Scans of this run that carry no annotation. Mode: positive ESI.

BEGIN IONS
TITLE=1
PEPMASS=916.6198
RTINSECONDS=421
157.102 33
157.119 40
175.135 38
215.146 37
233.176 35
244.168 57
272.177 36
273.187 65
371.238 33
505.334 45
621.420 33
795.538 32
914.144 39
916.616 100
END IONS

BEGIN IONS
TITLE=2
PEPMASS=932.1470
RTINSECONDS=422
87.042 4
175.129 5
200.117 4
233.175 5
505.331 4
584.921 4
928.173 6
928.648 7
929.163 20
929.667 19
929.752 5
930.169 9
930.638 71
932.143 100
END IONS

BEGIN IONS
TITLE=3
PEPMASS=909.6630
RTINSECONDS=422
101.091 34
108.084 24
117.088 24
137.104 54
166.127 57
175.130 100
195.149 24
204.154 23
224.168 25
233.174 55
291.218 42
320.740 26
426.316 26
483.358 23
END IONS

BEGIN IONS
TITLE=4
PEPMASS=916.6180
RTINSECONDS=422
99.079 15
117.087 25
157.119 22
175.132 15
185.118 14
214.133 18
233.171 13
264.183 26
418.290 19
447.296 19
679.462 18
737.495 17
914.652 14
916.620 100
END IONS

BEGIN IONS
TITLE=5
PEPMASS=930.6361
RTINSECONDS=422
185.120 8
206.142 6
215.138 7
302.204 6
505.333 9
563.369 7
621.411 6
679.471 5
737.494 11
795.546 6
927.691 6
928.122 5
928.644 13
930.632 100
END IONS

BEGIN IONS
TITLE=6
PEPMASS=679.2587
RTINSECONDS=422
337.106 47
338.107 9
339.106 4
365.135 100
366.141 18
367.145 3
677.527 2
END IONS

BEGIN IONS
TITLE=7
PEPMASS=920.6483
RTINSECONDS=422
101.092 35
117.087 29
157.119 22
175.131 26
244.163 26
272.180 20
273.189 29
302.208 20
331.228 23
505.335 21
916.616 66
917.122 100
917.627 68
918.127 30
END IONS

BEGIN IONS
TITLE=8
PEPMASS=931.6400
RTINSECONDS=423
99.078 2
186.146 2
235.162 3
272.176 2
291.208 3
505.335 2
621.421 2
679.484 2
737.511 2
853.577 3
928.660 3
929.168 7
929.662 7
931.644 100
END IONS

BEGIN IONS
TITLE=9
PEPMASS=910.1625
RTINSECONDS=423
99.074 19
115.071 27
117.089 50
137.103 57
157.119 47
159.136 23
175.132 100
195.148 19
204.153 55
224.169 19
233.175 67
262.194 58
291.215 34
349.255 21
END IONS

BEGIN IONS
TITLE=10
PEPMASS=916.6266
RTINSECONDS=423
87.040 18
115.072 20
157.119 18
185.113 19
186.122 33
215.144 28
233.175 17
244.166 20
445.285 26
563.377 25
621.414 31
679.465 20
914.136 19
916.619 100
END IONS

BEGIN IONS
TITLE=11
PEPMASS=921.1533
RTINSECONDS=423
101.092 47
115.072 43
117.088 56
175.131 65
186.122 57
215.143 73
233.172 39
244.166 98
273.187 71
302.209 73
331.230 44
621.415 38
917.121 100
917.620 76
END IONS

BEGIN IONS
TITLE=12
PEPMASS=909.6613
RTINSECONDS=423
99.078 30
101.092 30
108.082 49
117.087 71
137.105 35
157.122 37
159.134 22
166.126 24
175.131 100
204.154 51
233.172 58
262.195 35
291.218 38
349.258 23
END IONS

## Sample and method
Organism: Homo sapiens
Acquired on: maXis
Material: skin
Clinical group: healthy
Study: DrugMetabolism
Keywords: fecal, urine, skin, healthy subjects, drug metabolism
